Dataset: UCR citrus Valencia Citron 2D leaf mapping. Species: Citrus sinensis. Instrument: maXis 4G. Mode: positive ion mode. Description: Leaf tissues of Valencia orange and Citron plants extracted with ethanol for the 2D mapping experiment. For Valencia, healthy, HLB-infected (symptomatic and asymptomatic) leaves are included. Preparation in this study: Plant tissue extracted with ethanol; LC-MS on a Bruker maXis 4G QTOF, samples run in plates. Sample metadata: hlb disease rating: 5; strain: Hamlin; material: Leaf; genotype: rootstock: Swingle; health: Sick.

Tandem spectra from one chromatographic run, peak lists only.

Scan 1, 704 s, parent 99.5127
+++, >33% at m/z 97.0103.
++, 8-33% at m/z 79.9984	82.0649	88.0050	88.0214	98.0017.

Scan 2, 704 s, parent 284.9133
+++, >33% at m/z 228.8947	251.9103	261.8946.
++, 8-33% at m/z 115.9654	116.9733	172.9959	179.0577	192.9161	210.8877	220.8689	230.8639	232.7890	233.9022	238.8823	252.9158	253.9202	258.8737	262.9000	263.8904	279.9130	281.8856	283.2849.

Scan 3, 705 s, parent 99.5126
+++, >33% at m/z 88.0069	89.0033	97.0082.
++, 8-33% at m/z 82.0634	93.0005	98.0054.

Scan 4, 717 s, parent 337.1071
+++, >33% at m/z 337.1091.
++, 8-33% at m/z 95.0814	197.8351	210.0699	271.8552	279.8525	325.2455	333.8564.
+, <8% at m/z 192.8995	200.2001	273.8875	297.9833	308.9066	310.8353	311.8667.

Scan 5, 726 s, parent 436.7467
+++, >33% at m/z 81.0699	261.2253	286.1239.
++, 8-33% at m/z 96.0915	107.0850	121.0991	135.1099	171.0376	173.9973	189.0028	191.0353	193.0555	225.0424	249.0954	255.0715	261.1854	287.1232	288.1331	335.1502	361.6761	416.2302	417.2306.

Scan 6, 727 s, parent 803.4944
+++, >33% at m/z 799.5222	800.5282.
++, 8-33% at m/z 520.2906	803.4859.
+, <8% at m/z 133.0824	149.1335	181.0226	225.0365	231.0207	261.2234	261.2421	269.0133	293.0294	336.1608	497.3123	498.3067	519.2977	521.3183	528.6107	799.2902	799.4416	801.5396.

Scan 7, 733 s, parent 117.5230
+++, >33% at m/z 74.9406	76.9308	94.9427.

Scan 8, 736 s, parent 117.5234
+++, >33% at m/z 92.9474	94.9419	103.9404	110.9582.

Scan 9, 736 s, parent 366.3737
+++, >33% at m/z 366.3786.
++, 8-33% at m/z 97.1034	125.1343	158.9666	184.1653	185.8945	349.3476.
+, <8% at m/z 111.1193	142.1187	153.1266	168.1803	177.1462	215.1823	231.8786	250.0513	278.8688	282.0827	284.8140	297.8580	331.3309	343.8450	361.8650.

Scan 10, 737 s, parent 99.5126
+++, >33% at m/z 88.0019	97.0097.
++, 8-33% at m/z 89.0021	92.9505	97.0782.

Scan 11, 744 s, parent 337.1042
+++, >33% at m/z 337.1011.
++, 8-33% at m/z 95.0863	190.9032	290.8530	290.8887	329.8877.
+, <8% at m/z 184.8902	229.8974	252.8794	272.8034	279.1064	330.8954	331.8821.

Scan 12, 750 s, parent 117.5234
+++, >33% at m/z 112.9557.

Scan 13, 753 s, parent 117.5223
+++, >33% at m/z 106.5178.

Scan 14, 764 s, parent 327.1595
+++, >33% at m/z 261.8958	279.9041	327.1620.
++, 8-33% at m/z 90.9753	115.9663	194.8701	212.8795	220.8769	225.0961	230.8692	233.9010	238.8803	241.0540	243.8793	251.9139	257.8879	263.8900	281.9015	285.9119	298.1179	302.9269	304.6780.

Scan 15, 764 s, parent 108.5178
+++, >33% at m/z 99.5140	108.5176.
++, 8-33% at m/z 102.2718.

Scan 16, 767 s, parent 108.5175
+++, >33% at m/z 97.0109.

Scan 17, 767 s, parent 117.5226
+++, >33% at m/z 76.9285	115.9559.

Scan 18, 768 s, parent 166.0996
+++, >33% at m/z 124.0858	166.0993.
++, 8-33% at m/z 107.0605	125.0817.
+, <8% at m/z 122.0689	124.0486	137.0701	148.0837.

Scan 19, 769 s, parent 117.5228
+++, >33% at m/z 94.9431.
++, 8-33% at m/z 98.9570.

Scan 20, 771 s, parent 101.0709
+++, >33% at m/z 101.0711.
++, 8-33% at m/z 98.0061.

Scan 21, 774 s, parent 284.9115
+++, >33% at m/z 233.9004	256.8902	261.8952	262.8943	279.9053.
++, 8-33% at m/z 89.0634	115.9639	116.9728	139.1161	148.9632	192.8762	210.8831	215.8930	217.9090	220.8711	228.8966	235.8979	238.8807	240.8756	243.8781	277.9146	281.8967.

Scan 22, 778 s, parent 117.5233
+++, >33% at m/z 76.9304.

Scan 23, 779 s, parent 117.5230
+++, >33% at m/z 76.9324	98.9485.

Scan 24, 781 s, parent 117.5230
+++, >33% at m/z 76.9325	112.9551.
++, 8-33% at m/z 115.9616.

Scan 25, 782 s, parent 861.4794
+++, >33% at m/z 635.4646	636.4693	861.4821.
++, 8-33% at m/z 375.2488	601.2643	637.4712.
+, <8% at m/z 176.9482	176.9840	244.2341	249.0044	301.2126	335.2721	521.7651	575.5015	587.5500	602.2531	635.3639	636.4215	801.5475	857.5080	858.5590	859.5309.

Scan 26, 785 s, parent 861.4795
+++, >33% at m/z 635.4647	861.4841.
++, 8-33% at m/z 335.2589	375.2539	636.4575	637.4698	857.5255.
+, <8% at m/z 80.9474	194.9913	230.9985	284.8125	335.1936	336.2751	358.2278	358.7871	601.2739	601.5260	612.9179	635.2908	641.5059	690.6002	811.0580.

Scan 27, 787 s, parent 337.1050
+++, >33% at m/z 337.1060.
++, 8-33% at m/z 80.9432	103.9981	197.1000	251.2310	255.1237	288.7889	311.1277	312.8560	321.3217	328.9112	335.2623.
+, <8% at m/z 103.0697	133.8451	158.0948	184.8842	190.8975	203.0553	308.8680	318.9636	320.1822	335.1735.

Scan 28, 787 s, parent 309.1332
+++, >33% at m/z 309.1332.
++, 8-33% at m/z 82.9457	115.0655	162.0942	170.0823	210.0181	223.0986	238.9875	282.8380	284.1501.
+, <8% at m/z 135.1179	140.9052	178.8833	262.8611	269.8700	288.8458	303.8997	307.1874.

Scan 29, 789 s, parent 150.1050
+++, >33% at m/z 150.1023.
++, 8-33% at m/z 80.9468	106.0666	108.0728	110.0733	134.0722	146.9651.
+, <8% at m/z 135.0490.

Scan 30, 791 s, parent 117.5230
+++, >33% at m/z 76.9340.
